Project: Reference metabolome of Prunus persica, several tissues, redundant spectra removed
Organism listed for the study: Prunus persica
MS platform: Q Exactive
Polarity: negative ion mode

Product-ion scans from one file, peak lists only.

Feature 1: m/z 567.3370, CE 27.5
471.3489 100
472.3517 7
473.3565 8

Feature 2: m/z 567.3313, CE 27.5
61.9884 8
437.3069 5
455.3176 100
473.3630 4
485.3287 53
537.3208 4
567.3312 64

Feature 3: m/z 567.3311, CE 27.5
61.9884 18
455.3176 91
485.3282 100
567.3317 79

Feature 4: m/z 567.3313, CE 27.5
59.0139 3
61.9883 17
92.1017 4
455.3174 54
485.3284 100
567.3317 69

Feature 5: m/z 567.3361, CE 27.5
471.3488 100
472.3528 7
473.3560 7

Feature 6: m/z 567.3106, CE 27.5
59.0139 11
61.9884 95
409.2743 4
439.3229 100
441.3395 5
485.3292 97

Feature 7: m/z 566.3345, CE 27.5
61.9883 100
503.3364 5

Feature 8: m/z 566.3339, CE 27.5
61.9884 100

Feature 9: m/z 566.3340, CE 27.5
61.9883 100

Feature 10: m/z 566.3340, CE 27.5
61.9884 100
506.3486 5

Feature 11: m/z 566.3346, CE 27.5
59.0139 5
61.9884 100

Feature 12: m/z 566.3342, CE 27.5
59.0138 4
61.9884 100

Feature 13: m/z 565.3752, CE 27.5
471.3489 100

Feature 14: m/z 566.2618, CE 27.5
59.0139 5
61.9883 100

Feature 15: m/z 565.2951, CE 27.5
59.0139 51
61.9884 100
73.0100 8
209.1202 9
216.2610 8
538.1094 11

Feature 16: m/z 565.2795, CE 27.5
55.9931 3
59.0140 39
61.9883 100
78.9589 5
92.1013 7
121.0298 6
225.9967 4
251.2196 3
269.7471 4
293.2123 5
334.1144 4
505.3423 8
565.2849 15

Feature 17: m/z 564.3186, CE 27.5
61.9884 100
504.3365 5

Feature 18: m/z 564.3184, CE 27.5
59.0139 6
61.9884 100
503.3386 11
504.3418 49

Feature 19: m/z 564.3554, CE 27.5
59.0140 42
60.0173 5
61.0182 7
61.9884 100

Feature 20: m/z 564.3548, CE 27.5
59.0139 37
60.0172 5
61.0181 5
61.9884 100

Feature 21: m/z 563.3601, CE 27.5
59.0139 100
61.9884 5
121.0295 47
503.3372 5

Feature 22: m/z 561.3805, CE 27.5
59.0139 100

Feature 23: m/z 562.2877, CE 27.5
61.9884 100

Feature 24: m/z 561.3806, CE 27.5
59.0139 100

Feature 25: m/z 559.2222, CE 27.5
99.9259 10
116.9286 100

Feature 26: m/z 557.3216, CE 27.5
59.0139 8
61.9884 100
78.9592 5
255.2334 10
256.2364 12
257.2399 10
258.2416 4
482.3167 4
483.3169 8

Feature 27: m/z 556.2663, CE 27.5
61.9885 8
78.9593 6
277.2176 100
474.2634 33

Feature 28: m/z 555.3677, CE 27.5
59.0139 20
71.0503 5
211.1341 7
413.3434 10
473.3647 100
555.3679 58

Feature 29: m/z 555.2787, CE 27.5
99.9259 21
100.9337 9
115.9208 100
116.9285 4
277.2169 4
555.2788 69

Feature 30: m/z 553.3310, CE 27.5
78.9592 7
279.2330 6
471.3488 100

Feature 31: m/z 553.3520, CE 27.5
61.9884 5
471.3486 100
553.3516 45

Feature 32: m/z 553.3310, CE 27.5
78.9593 8
279.2332 3
471.3484 100

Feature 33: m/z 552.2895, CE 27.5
61.9884 27
78.9591 30
152.9964 5
168.0435 5
224.0697 10
253.2179 7
277.2177 100
502.2952 73

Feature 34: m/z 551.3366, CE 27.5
469.3331 100
551.3360 46

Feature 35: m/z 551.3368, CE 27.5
469.3331 100
551.3369 50

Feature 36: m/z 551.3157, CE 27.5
59.0140 11
61.9883 100
191.0549 3
469.3345 4
515.4387 3
551.3156 24

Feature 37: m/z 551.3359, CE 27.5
59.0140 8
61.9883 21
425.3428 4
469.3330 100
551.3361 65

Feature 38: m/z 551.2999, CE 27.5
59.0140 20
61.9884 100
76.8951 8
171.8006 11
252.2429 10
273.2261 10
469.3294 12
545.5352 10

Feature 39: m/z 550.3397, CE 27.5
61.9884 100

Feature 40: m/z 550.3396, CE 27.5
61.9884 100
96.9602 4
487.3429 4

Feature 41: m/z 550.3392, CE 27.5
61.9884 100

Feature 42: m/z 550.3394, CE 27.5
61.9884 100

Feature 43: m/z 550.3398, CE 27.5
61.9884 100

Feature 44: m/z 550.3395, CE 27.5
61.9884 100

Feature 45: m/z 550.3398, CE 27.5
61.9884 100

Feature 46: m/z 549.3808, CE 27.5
59.0139 100
61.9884 38

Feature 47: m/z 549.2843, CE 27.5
59.0139 62
68.0176 38
141.0780 44
187.1989 39
277.2169 100
296.9984 46

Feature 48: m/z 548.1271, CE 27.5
59.0138 3
71.0138 3
108.0218 94
109.0297 28
152.0117 75
153.0196 25
315.0728 100

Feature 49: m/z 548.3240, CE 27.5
59.0140 8
61.9884 28
487.3435 16
488.3472 100

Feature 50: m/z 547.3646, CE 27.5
59.0139 100
547.3665 8

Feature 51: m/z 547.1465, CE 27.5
119.0504 100
163.0403 61
429.1195 4
547.1470 5

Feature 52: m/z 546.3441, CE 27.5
503.3389 100

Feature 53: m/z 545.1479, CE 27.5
59.0139 100
249.1863 26
439.3250 9
440.3274 7
454.3437 7
470.3372 11
471.3408 10
472.3526 18
473.3561 14
485.3287 32
516.3422 12
517.3446 9
527.1358 16
545.1467 82

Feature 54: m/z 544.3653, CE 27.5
59.0140 89
61.9886 98
63.0783 64
199.1273 84
347.2574 100
500.9266 82
531.2142 77

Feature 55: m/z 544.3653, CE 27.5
59.0139 100
61.9883 53
68.8139 22
69.4705 19
72.0471 21
102.8188 27
143.6389 24

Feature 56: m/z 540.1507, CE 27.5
59.0139 100
61.9883 6
96.9931 4
121.0293 6
141.0172 37
480.1158 8

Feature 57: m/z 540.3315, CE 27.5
61.9884 100
84.0092 11
455.3551 23
540.3313 73

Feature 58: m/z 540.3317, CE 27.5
61.9884 100
455.3546 7
540.3311 54

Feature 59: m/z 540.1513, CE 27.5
59.0139 100
61.9884 41
96.9934 5
121.0296 6
141.0172 33
480.1157 7

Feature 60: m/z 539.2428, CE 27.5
59.0140 76
61.9885 50
116.9289 8
179.1082 23
207.1046 10
209.1185 39
217.0026 12
223.0978 17
255.1233 36
374.4171 9
454.6576 13
501.3239 47
503.3409 100
515.4382 12

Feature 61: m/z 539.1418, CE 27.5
121.0296 100
269.0671 14

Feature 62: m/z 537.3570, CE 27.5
59.0139 5
61.9885 4
455.3539 100
537.3577 63

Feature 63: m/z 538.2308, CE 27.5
59.0138 4
61.9884 100

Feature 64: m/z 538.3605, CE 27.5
61.9884 100

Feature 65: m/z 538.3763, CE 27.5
61.9884 100

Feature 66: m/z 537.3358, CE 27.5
59.0138 21
61.9883 100
216.9579 3
255.2346 6

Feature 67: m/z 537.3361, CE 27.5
50.9098 16
59.0140 32
61.9884 31
99.9523 18
102.0606 17
203.9281 20
214.9525 24
299.8197 20
345.1593 22
373.4300 19
469.3325 100
484.9551 21

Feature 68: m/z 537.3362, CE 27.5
61.9885 100
111.0779 42
155.9409 44
171.9005 44
183.7966 44
249.1260 45
256.7126 44
282.1846 45
296.7906 55
397.2458 45

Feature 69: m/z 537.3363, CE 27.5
53.0582 5
59.0140 10
61.9885 38
73.0224 5
78.9591 25
189.9866 6
255.2335 100
383.8431 7
401.2632 7
480.3116 65

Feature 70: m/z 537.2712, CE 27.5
59.0139 100
61.9884 3
119.0504 4
121.0296 7
151.0042 5
271.0616 7

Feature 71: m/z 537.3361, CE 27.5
59.0140 78
61.9884 100
78.9589 19
88.9913 15

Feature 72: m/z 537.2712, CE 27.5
59.0139 100
121.0296 6
271.0619 4

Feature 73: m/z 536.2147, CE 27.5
59.0140 6
61.9884 100

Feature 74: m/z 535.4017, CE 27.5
59.0139 100
61.9884 4

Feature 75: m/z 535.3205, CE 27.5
59.0139 10
61.9884 100
92.1003 15
177.2165 6
432.1010 8
472.3569 13
473.3553 26
474.3577 27
475.3552 9

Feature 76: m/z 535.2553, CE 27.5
59.0139 100
121.0296 7

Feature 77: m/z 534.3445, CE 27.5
59.0139 4
61.9884 100

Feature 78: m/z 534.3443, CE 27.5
59.0138 7
61.9883 100

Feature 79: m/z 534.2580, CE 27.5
59.0139 16
61.9884 100

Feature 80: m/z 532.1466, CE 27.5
71.0139 18
115.0038 10
121.0296 100
237.0408 9

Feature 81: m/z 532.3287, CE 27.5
59.0139 14
61.9884 100
471.3488 25
472.3521 64

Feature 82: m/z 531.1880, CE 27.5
59.0138 100
121.0294 11

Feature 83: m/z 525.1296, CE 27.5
96.9602 100

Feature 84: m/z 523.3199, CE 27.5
59.0139 68
61.9883 60
85.0298 50
112.9321 55
178.9484 67
485.3250 75
523.3215 100

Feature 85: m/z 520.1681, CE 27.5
61.9884 100

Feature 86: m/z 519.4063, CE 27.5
59.0139 100

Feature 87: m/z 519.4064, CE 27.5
59.0139 100

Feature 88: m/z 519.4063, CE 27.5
59.0139 100
92.1017 4

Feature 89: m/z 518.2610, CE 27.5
61.9884 100

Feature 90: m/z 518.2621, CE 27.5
61.9884 100

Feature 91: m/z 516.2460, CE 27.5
61.9884 100
472.3167 4
